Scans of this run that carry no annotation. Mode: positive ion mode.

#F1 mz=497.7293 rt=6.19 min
116.0722 100
120.0833 21
126.0233 21
136.0771 59
185.0562 17
199.1478 18
208.0647 51
209.1345 24
211.1488 21
213.1629 16
227.1434 29
229.1546 34
233.1315 35
244.0889 34
248.0905 34
261.1251 16
319.2437 35
337.2526 88
338.2551 23
359.1177 43
462.2671 94
463.2696 24

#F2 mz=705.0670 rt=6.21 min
197.1301 6
226.1554 28
227.1033 6
229.1561 15
230.1160 8
244.1301 31
245.1138 100
246.1145 10
254.1528 15
296.1981 7
340.1501 7
342.1830 9
383.1930 6
397.2422 5
411.1901 17
455.2636 13
473.2961 5
583.3215 21
584.3269 11
593.3666 6
638.3463 9
644.0112 6

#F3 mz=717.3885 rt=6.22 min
169.1348 12
197.1279 5
229.1547 8
245.1133 100
246.1166 11
292.1289 5
296.1955 5
310.1378 10
342.1801 10
381.2126 20
382.2152 4
409.2072 41
410.2107 9
455.2635 12
472.2901 5
480.2791 12
508.2758 43
509.2773 11
555.3271 4
583.3217 41
584.3264 14
607.3429 11

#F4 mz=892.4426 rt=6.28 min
151.0508 21
205.0947 17
215.1388 27
222.1239 100
223.1245 24
229.1561 27
244.1300 21
245.1093 27
250.1178 63
251.1199 15
274.0925 15
284.1219 42
337.2544 12
344.1803 13
397.2092 73
428.2180 13
462.2693 42
463.2633 13
496.2737 25
560.2684 14
643.3295 96
644.3183 21

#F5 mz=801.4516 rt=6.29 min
169.1347 5
197.1297 5
211.1501 5
229.1551 16
230.1142 8
244.1289 6
245.1129 10
263.1395 17
264.1426 5
344.1820 9
360.1910 100
361.1922 23
375.1435 5
412.1839 7
452.1834 7
462.2631 7
638.3483 9
799.4921 5

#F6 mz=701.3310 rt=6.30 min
167.0812 8
185.0936 8
212.1031 24
227.0665 12
229.1548 100
230.1135 7
230.1576 11
244.1309 10
245.0773 31
245.1156 15
288.1188 14
309.1511 6
316.1145 21
317.1149 6
413.1576 6
440.2485 33
441.2491 10
534.2202 17
535.2239 6
629.2579 6
647.3022 12
648.2836 5

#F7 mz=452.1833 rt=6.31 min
102.0586 6
120.0818 8
136.0742 6
137.0728 5
138.0523 12
154.0819 6
155.0808 6
170.0593 6
183.1473 6
198.0815 6
211.1237 6
211.1439 8
229.1550 7
242.0463 16
243.0425 8
251.1333 18
293.1292 5
309.1531 6
339.0972 100
340.1027 13
391.2301 5
452.1796 62

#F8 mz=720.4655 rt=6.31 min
140.1452 6
147.0790 12
169.1330 12
183.1483 5
197.1272 6
212.1036 4
227.1011 6
229.1550 20
244.1302 100
245.1295 16
253.2276 33
254.2282 4
281.2213 63
282.2243 12
378.2744 16
380.2128 5
440.2479 13
441.2498 5
477.3445 13

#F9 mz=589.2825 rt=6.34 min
120.0804 20
132.1015 21
145.0621 23
151.0526 26
173.0576 29
183.1472 21
189.1233 29
219.1126 49
227.1154 25
229.1156 20
229.1550 100
236.1390 60
237.1231 21
240.1310 34
244.1298 24
255.1133 49
264.1334 22
286.1399 24
304.1499 32
326.2062 83
327.2115 23
360.1638 28

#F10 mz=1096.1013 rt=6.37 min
227.1021 10
229.1559 6
245.1096 8
326.2041 6
344.1819 100
345.1840 22
409.2444 7
462.2604 6
472.2406 15
560.2690 8
583.3190 20
584.3297 7
585.3247 9
619.3445 6
638.3547 16
639.3559 11
848.4525 11
849.4622 6
926.4994 35
927.5087 14
948.4741 6
1032.6013 7

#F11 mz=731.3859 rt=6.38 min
120.0836 9
169.1344 10
229.1555 38
244.1300 13
245.1147 100
246.1152 14
267.1329 9
338.1308 15
342.1758 11
344.1802 13
384.2093 18
406.1891 22
409.2043 9
437.2029 31
438.2115 8
440.2527 11
455.2576 11
536.2703 21
537.2767 8
583.3265 32
584.3288 14
635.3437 11

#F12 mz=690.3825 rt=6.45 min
167.0824 8
183.1469 11
212.1035 8
215.1395 10
227.0641 10
229.1537 70
230.1573 14
245.1133 100
246.1162 10
308.1949 7
342.1758 11
343.1906 6
406.1933 24
409.2482 8
440.2496 12
455.2620 16
472.2942 8
534.2211 7
583.3243 19
584.3283 8
638.3495 12
639.3618 7

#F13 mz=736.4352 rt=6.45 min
307.1248 13
406.1944 100
407.1966 17

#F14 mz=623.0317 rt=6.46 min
125.9931 5
287.9481 4
289.9426 6
290.9269 4
326.2067 6
331.9546 11
333.9460 4
351.9588 7
353.9596 5
393.9697 23
395.9634 4
413.9775 13
415.9732 14
455.9876 21
457.9848 6
475.9943 21
477.9891 35
478.9902 4
540.0054 100
541.0092 14
558.0178 32
623.0328 98

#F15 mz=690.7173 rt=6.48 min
120.0806 12
159.0798 9
183.1478 10
211.1470 13
212.1007 12
215.1338 19
229.1546 100
230.1124 10
230.1589 9
244.1280 15
245.1124 93
326.2046 12
356.1638 14
406.1930 13
411.1915 10
428.2108 11
440.2485 9
453.1559 9
455.2661 12
537.2968 9
583.3173 28
638.3520 12

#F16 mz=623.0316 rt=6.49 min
183.1500 8
211.1434 9
229.1541 5
273.1357 14
289.9441 6
291.9400 5
301.1278 11
326.2072 9
331.9544 10
351.9580 7
393.9712 18
413.9761 13
415.9756 11
455.9877 19
457.9870 6
475.9928 19
477.9897 35
478.9888 5
540.0071 94
541.0087 11
558.0185 27
623.0328 100

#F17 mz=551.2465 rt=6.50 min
130.0695 12
155.0808 12
183.1488 10
213.0901 12
214.1075 9
229.1566 10
230.1141 12
244.1233 19
251.1366 32
255.1133 8
305.0878 31
323.1005 29
341.1110 12
405.2236 9
420.1511 43
438.1640 66
439.1684 18
533.2385 33
534.2376 16
536.2361 9
548.2783 11
551.2463 100

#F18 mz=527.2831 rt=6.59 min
101.0687 10
116.0737 10
120.0823 9
199.1468 15
206.0588 12
209.0981 8
210.0919 9
217.1345 16
227.1093 10
227.1375 10
229.1572 42
245.1141 100
246.1166 15
273.1325 14
279.1363 10
297.1411 38
298.1490 9
341.2457 9
342.1829 36
358.2035 10
455.2715 30
525.2218 13

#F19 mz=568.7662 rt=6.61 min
141.1042 11
155.0811 10
169.0992 14
186.1239 100
187.1290 12
201.1238 47
214.1173 23
215.1402 8
229.1161 7
229.1530 7
230.1157 14
266.1475 10
284.1248 56
285.1245 11
298.1394 7
299.1009 6
312.1543 20
330.1646 11
369.2101 16
397.2071 28
429.2291 9
496.2746 17

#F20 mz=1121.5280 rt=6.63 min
229.1487 3
230.1108 6
245.1127 5
337.2177 5
338.2241 4
365.2174 20
366.2177 7
367.2234 3
440.2495 6
462.2642 8
480.2787 5
538.2888 3
560.2651 6
583.3229 5
594.3235 27
595.3279 14
596.3245 6
616.3130 4
926.5001 3
1104.5104 6
1105.5034 8
1121.5288 100

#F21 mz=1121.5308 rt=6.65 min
223.1474 3
229.1582 8
230.1099 6
244.1288 4
245.1095 7
337.2214 7
338.2316 4
342.1767 3
344.1743 4
365.2195 9
366.2253 6
462.2677 4
560.2618 4
584.3187 3
594.3188 14
595.3283 10
596.3168 3
781.4703 5
926.5034 8
1104.4983 6
1105.5045 9
1121.5322 100

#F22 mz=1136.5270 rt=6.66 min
214.1189 10
229.1558 11
245.1131 10
284.1252 29
344.1806 14
397.2072 38
462.2659 13
463.2695 11
496.2765 17
497.2361 14
610.3185 32
625.3211 16
640.2911 13
709.3864 18
825.4307 52
826.4467 21
827.4432 9
923.4137 84
924.4175 43
925.4235 15
1038.5430 28
1136.5311 100

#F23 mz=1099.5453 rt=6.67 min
183.1484 14
229.1553 15
230.1147 31
245.1131 24
337.2219 55
338.2279 25
344.1859 15
359.1583 23
365.2186 99
366.2218 14
440.2487 17
462.2660 16
498.2855 11
506.2369 15
538.2801 11
560.2566 12
583.3242 13
594.3217 100
595.3266 39
596.3306 11
871.4498 14
1097.5283 15

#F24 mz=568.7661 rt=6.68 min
127.0869 7
141.1037 10
155.0825 11
169.0977 14
186.1239 100
187.1264 14
201.1241 34
214.1182 20
256.1287 7
266.1495 8
284.1241 61
285.1272 7
299.0976 5
312.1555 31
330.1668 10
369.2130 19
397.2076 37
398.2109 6
428.1440 5
429.2357 6
468.2826 7
496.2763 12

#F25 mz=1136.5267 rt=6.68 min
284.1230 20
344.1839 9
397.2059 39
462.2664 15
496.2739 42
527.2101 10
560.2642 9
610.3182 32
611.3259 10
622.0266 9
625.3166 15
709.3892 26
710.3835 9
825.4370 58
826.4374 20
827.4345 8
923.4130 97
924.4145 49
925.4185 20
1038.5507 27
1039.5557 18
1136.5277 100

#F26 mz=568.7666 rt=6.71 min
127.0880 7
141.1026 14
155.0830 12
169.0982 14
186.1241 100
187.1271 9
201.1239 33
214.1196 23
229.1191 6
256.1300 6
266.1501 13
284.1234 64
285.1275 10
300.1544 7
312.1548 29
330.1646 10
369.2125 17
397.2088 38
398.2113 7
429.2344 7
468.2793 6
496.2766 15

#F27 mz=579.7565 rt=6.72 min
127.0887 6
141.1033 7
142.1070 5
155.0810 9
169.0993 14
171.0834 4
185.0912 5
186.1246 100
197.1259 6
201.1254 12
211.0230 5
214.1188 18
226.1191 5
227.1183 4
229.1553 11
245.1090 5
284.1225 17
312.1516 9
397.2028 12
462.2678 10
463.2758 8

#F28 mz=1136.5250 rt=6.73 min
284.1251 19
397.2088 40
398.2103 9
496.2749 36
497.2376 10
497.2755 10
527.2103 11
610.3197 29
611.3220 11
625.3221 18
640.2932 10
709.3892 29
825.4349 57
826.4407 25
827.4398 9
838.4312 12
923.4151 98
924.4184 41
925.4168 13
1038.5516 21
1039.5591 12
1136.5251 100

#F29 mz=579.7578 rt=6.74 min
127.0901 6
133.0855 8
141.1045 9
147.0804 5
166.0808 6
169.0970 10
173.0915 6
186.1239 100
187.1276 9
201.1233 8
211.0199 7
214.1184 15
229.1570 7
243.1394 4
245.1056 5
284.1225 20
312.1532 6
397.2053 8
462.2643 8
463.2740 7
473.2024 6
496.2784 5

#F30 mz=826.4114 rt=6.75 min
187.1051 5
217.1160 5
229.1563 18
244.1283 5
245.1124 4
286.1729 5
319.2433 6
337.2521 18
338.2555 5
344.1789 6
354.1706 6
360.1927 4
397.2105 4
440.2446 5
462.2122 7
462.2643 100
463.2679 30
464.2640 7
480.2793 22
481.2818 7
483.3002 5
498.2884 14

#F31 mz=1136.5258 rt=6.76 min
284.1258 20
397.2069 42
398.2124 9
468.2812 8
496.2747 33
497.2749 11
610.3186 30
611.3199 9
625.3181 15
640.2921 10
709.3854 30
710.3905 11
825.4368 58
826.4375 24
827.4441 11
838.4312 8
923.4130 100
924.4159 47
925.4200 11
1038.5510 23
1039.5443 14
1136.5275 95

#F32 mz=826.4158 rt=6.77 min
215.1399 8
229.1543 11
244.1302 7
319.2407 5
337.2500 25
338.2555 6
344.1851 8
397.2023 5
462.2662 100
463.2666 27
464.2662 5
480.2768 18
481.2800 7
498.2873 11
499.2931 4
516.2928 4
538.2805 5
709.3881 5

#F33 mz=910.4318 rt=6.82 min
148.0048 1
215.1403 1
229.1546 5
230.1578 1
244.1310 2
245.1136 2
359.1549 2
383.2287 3
384.2294 2
385.2262 1
405.2113 2
440.2498 1
442.2162 1
462.2670 4
480.2743 1
538.2817 2
560.2604 2
649.3310 2
797.3447 9
798.3445 4
799.3517 1
910.4338 100

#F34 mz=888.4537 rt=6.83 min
155.0826 5
229.1540 58
230.1585 6
286.1764 17
344.1819 5
359.1614 25
360.1632 7
383.2282 100
384.2303 22
506.2282 6

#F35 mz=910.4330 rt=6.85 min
183.1483 5
217.1134 3
227.1051 4
229.1533 8
230.1108 4
244.1350 5
245.1146 4
286.1743 3
326.1736 3
337.2490 5
383.2380 5
384.2238 4
405.2119 3
413.2591 3
462.2701 6
538.2877 4
560.2548 5
583.3176 4
649.3290 4
797.3484 11
798.3539 6
910.4349 100

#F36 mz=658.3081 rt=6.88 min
133.0868 4
211.1433 6
244.1266 5
245.1131 100
246.1155 12
267.1343 30
303.1827 8
560.2670 4

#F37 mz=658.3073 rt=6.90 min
133.0902 6
147.0769 6
155.0845 5
177.1124 10
188.1419 8
197.1315 5
199.0980 6
211.1464 11
227.0986 8
229.1532 15
230.1185 10
244.1375 6
245.1134 100
246.1176 16
261.1192 5
263.1374 10
267.1380 20
268.1669 5
303.1772 10
462.2662 5
554.2516 6
560.2637 7

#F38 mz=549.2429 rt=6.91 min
101.0733 16
120.0862 17
130.0511 18
132.1047 12
167.0830 14
198.0894 12
213.0872 15
229.1571 100
230.1577 18
240.1028 11
241.0810 19
244.0912 37
245.1176 26
258.1093 12
284.1210 12
342.1800 14
355.1185 22
369.1491 16
373.1339 20
374.1593 49
469.2336 12
485.1663 22

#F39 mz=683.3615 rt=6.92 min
213.0886 7
230.1139 100
231.1162 13
244.1289 4
329.1816 4
355.1865 11
622.0305 7

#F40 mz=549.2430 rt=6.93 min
101.0735 14
147.0728 11
155.0819 13
167.0785 8
195.0756 12
213.0878 20
229.1549 100
230.1087 8
230.1563 19
240.0976 14
241.0811 22
244.0945 26
244.1280 10
245.1135 10
301.1142 8
351.1302 14
355.1163 9
369.1415 18
374.1506 12
421.1310 13
494.0116 10
501.1900 11

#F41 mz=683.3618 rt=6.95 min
213.0877 10
230.1137 100
231.1167 11
327.1909 5
355.1855 10

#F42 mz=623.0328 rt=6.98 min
183.1507 5
229.1535 5
273.1347 8
289.9446 5
311.9472 4
331.9538 10
351.9586 8
353.9532 6
371.9667 4
393.9699 17
413.9766 11
415.9720 13
455.9849 19
457.9804 5
475.9938 25
477.9896 35
478.9895 6
540.0059 93
541.0052 12
558.0163 29
559.0213 4
623.0330 100

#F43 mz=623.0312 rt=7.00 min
229.1545 5
269.9366 5
273.1342 5
289.9439 7
291.9373 5
309.9497 4
331.9536 11
351.9602 9
393.9690 18
395.9663 4
413.9765 15
415.9716 16
455.9867 18
457.9821 7
475.9932 23
477.9890 36
478.9860 5
540.0059 98
541.0083 9
558.0161 28
559.0211 5
623.0305 100

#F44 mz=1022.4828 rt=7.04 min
169.1339 12
245.1126 21
284.1212 16
344.1816 9
383.1904 14
397.2034 21
462.2674 19
468.2836 10
496.2803 33
538.2794 15
560.2621 20
567.3353 9
583.3152 15
595.3366 24
596.3438 11
728.3913 10
825.4363 10
827.4172 19
924.4951 31
925.5058 12
926.4986 11
1022.4818 100

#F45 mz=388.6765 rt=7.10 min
136.0767 64
159.0773 23
185.0974 8
187.0736 7
188.0784 7
197.1285 84
198.1334 10
203.1036 100
204.1042 9
225.1234 22
226.1244 7
229.1088 4
294.1475 5
340.1493 12
341.1615 4
366.1701 9

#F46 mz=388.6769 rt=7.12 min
119.0521 5
136.0770 62
137.0780 6
141.0663 10
159.0797 19
185.0897 12
187.0727 6
188.0707 6
197.1288 100
198.1328 7
203.1032 97
204.1069 12
207.1172 4
225.1243 30
340.1505 10
350.1331 5
383.1947 5

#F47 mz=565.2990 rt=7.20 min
133.0618 9
186.1223 11
193.0974 74
194.1007 8
198.1248 5
213.0883 18
221.0915 46
226.1197 37
227.1257 4
230.1134 100
231.1177 15
243.1343 8
284.1222 5
318.1453 5
335.1730 4
339.2006 18
440.2456 8
446.2021 16
447.1915 4
468.2413 25
469.2501 4
559.2855 12

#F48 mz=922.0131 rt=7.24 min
186.0756 6
197.1307 5
211.1480 13
229.1234 8
229.1525 8
230.1139 6
244.1301 7
245.1081 5
337.2384 5
347.1611 5
383.2316 5
408.2344 5
417.1802 6
462.2329 7
462.2677 13
481.2081 5
506.2532 5
538.2875 7
560.2582 9
583.3087 5
798.3444 6
922.0110 100

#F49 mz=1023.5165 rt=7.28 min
229.1522 9
245.1095 5
284.1194 8
337.2519 4
383.1931 10
383.2316 8
384.2316 6
397.2066 5
462.2652 9
468.2859 5
496.2759 5
538.2885 8
560.2543 6
583.3125 4
595.3503 5
649.3351 3
694.3668 4
827.4266 5
910.4244 5
911.4606 4
924.5049 5
1023.5130 100

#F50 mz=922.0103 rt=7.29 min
186.0740 5
221.0932 5
229.1521 12
244.1300 15
245.1167 7
274.0928 8
302.1645 5
312.1858 5
318.1439 5
344.1871 6
395.2593 9
446.2026 8
462.2694 12
463.2690 5
480.2812 8
512.1963 5
522.2825 5
538.2776 7
560.2652 14
919.2800 5
920.3673 5
922.0135 100

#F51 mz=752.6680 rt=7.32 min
129.1033 7
199.1830 7
201.1220 8
215.1393 8
229.1164 9
231.0814 20
244.0927 7
244.1296 100
245.1330 7
248.1041 9
287.2117 13
315.1316 8
315.2060 34
341.1287 9
412.2554 21
440.2471 29
456.1525 7
462.2686 9
474.1627 17
475.1636 7
511.3279 25
512.3248 8

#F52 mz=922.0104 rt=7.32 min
116.0722 8
187.1120 7
197.1276 6
211.1414 12
229.1544 9
230.1134 9
243.1309 6
244.1314 13
245.1106 11
337.2354 7
338.2529 14
344.1874 6
413.2599 10
462.2632 13
463.2677 6
538.2866 6
551.2278 7
554.2351 6
560.2688 18
561.2716 9
919.2731 9
922.0049 100

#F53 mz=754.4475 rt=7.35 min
129.1065 18
169.1330 12
174.1302 13
187.1463 12
201.1250 19
229.1563 16
231.0787 22
244.0947 25
244.1292 100
245.1295 17
248.1057 15
286.1400 26
287.2091 27
298.0998 9
315.2053 50
344.1883 10
359.1364 11
412.2579 18
413.2704 10
456.1535 12
474.1673 11
511.3253 10

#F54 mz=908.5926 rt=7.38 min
126.0235 5
211.1395 5
213.1281 5
215.1379 5
229.1576 18
244.1306 10
319.2426 6
337.2517 17
338.2569 8
344.1822 11
462.2697 100
463.2670 24
464.2746 16
480.2373 6
480.2777 25
481.2695 8
498.2910 6
499.2827 6
516.3104 5
520.2697 5
538.2808 7
560.2606 15

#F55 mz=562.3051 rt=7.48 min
170.1162 8
171.1498 9
199.1115 17
217.1320 28
227.1030 18
229.1202 8
229.1581 11
233.1629 7
244.1243 9
245.1280 43
295.1632 33
296.1787 7
326.1728 9
342.1801 12
344.1805 33
345.1808 8
358.2071 20
392.2095 8
455.2693 18
472.2975 8
486.2698 15
560.2632 100

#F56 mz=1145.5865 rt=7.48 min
233.1318 2
234.1247 3
244.1205 2
295.1661 3
344.1801 8
393.2231 2
462.2694 6
498.2868 3
511.2894 4
538.2853 8
539.2943 4
540.2228 3
560.2573 11
561.2685 2
583.3285 4
633.3813 2
652.3717 5
781.4508 2
927.4993 2
1046.5144 2
1097.5187 4
1145.5859 100

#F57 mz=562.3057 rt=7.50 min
120.0823 7
130.0645 6
199.1055 20
208.1103 5
217.1337 20
225.1255 7
227.1049 37
229.1159 8
229.1564 18
230.1129 6
245.1285 14
247.1240 11
295.1631 27
314.1828 12
342.1807 8
344.1843 12
358.2152 11
392.2195 9
427.2759 7
455.2675 13
486.2695 7
560.2597 100

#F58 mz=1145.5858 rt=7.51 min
227.0974 3
230.1131 3
230.1551 3
244.1304 4
245.1129 3
344.1805 8
383.2373 3
392.2142 5
462.2751 7
463.2924 3
481.2634 3
498.2916 3
538.2787 8
539.2850 8
540.2800 6
560.2649 10
561.2669 4
583.3308 6
639.3344 3
652.3814 5
780.4136 4
1145.5900 100

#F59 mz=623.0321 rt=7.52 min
287.9477 5
289.9420 5
291.9393 5
331.9537 11
351.9585 9
353.9564 4
373.9634 6
393.9701 24
395.9643 6
413.9765 18
415.9714 14
455.9864 20
457.9802 7
475.9924 21
477.9892 33
478.9824 5
540.0057 100
541.0064 13
558.0167 30
559.0186 4
623.0318 96

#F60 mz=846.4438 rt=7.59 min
119.0869 100
120.0880 7
135.0810 42
136.0844 5
147.0678 6
229.1562 4
281.1382 31
282.1381 5
415.2114 65
416.2123 15
437.1920 81
560.2680 4

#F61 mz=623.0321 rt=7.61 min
289.9448 6
331.9525 10
351.9620 9
353.9572 6
393.9704 17
395.9682 4
413.9782 11
415.9723 12
455.9860 18
457.9809 7
475.9931 18
477.9884 34
478.9909 5
540.0060 97
541.0098 11
558.0161 30
559.0205 4
623.0327 100

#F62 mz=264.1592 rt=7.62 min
103.0577 6
120.0825 100
121.0862 10
166.0861 13

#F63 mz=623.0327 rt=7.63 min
269.9383 5
287.9487 6
289.9432 8
291.9413 4
329.9567 5
331.9535 12
333.9474 6
351.9595 10
353.9553 7
393.9701 24
395.9662 4
413.9779 14
415.9720 13
455.9867 21
457.9854 6
475.9925 24
477.9880 40
478.9880 6
540.0058 93
541.0104 12
558.0172 34
623.0306 100

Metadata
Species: Cutibacterium acnes
MS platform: maXis
Study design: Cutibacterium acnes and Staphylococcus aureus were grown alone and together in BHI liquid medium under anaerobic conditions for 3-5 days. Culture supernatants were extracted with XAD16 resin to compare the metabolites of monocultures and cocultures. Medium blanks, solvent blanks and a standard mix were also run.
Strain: KPA171202
Material: culture supernatant XAD16 extract
Treatment: monoculture
Setting: anaerobic culture
Method: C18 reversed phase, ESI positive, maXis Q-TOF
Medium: BHI liquid medium
Study: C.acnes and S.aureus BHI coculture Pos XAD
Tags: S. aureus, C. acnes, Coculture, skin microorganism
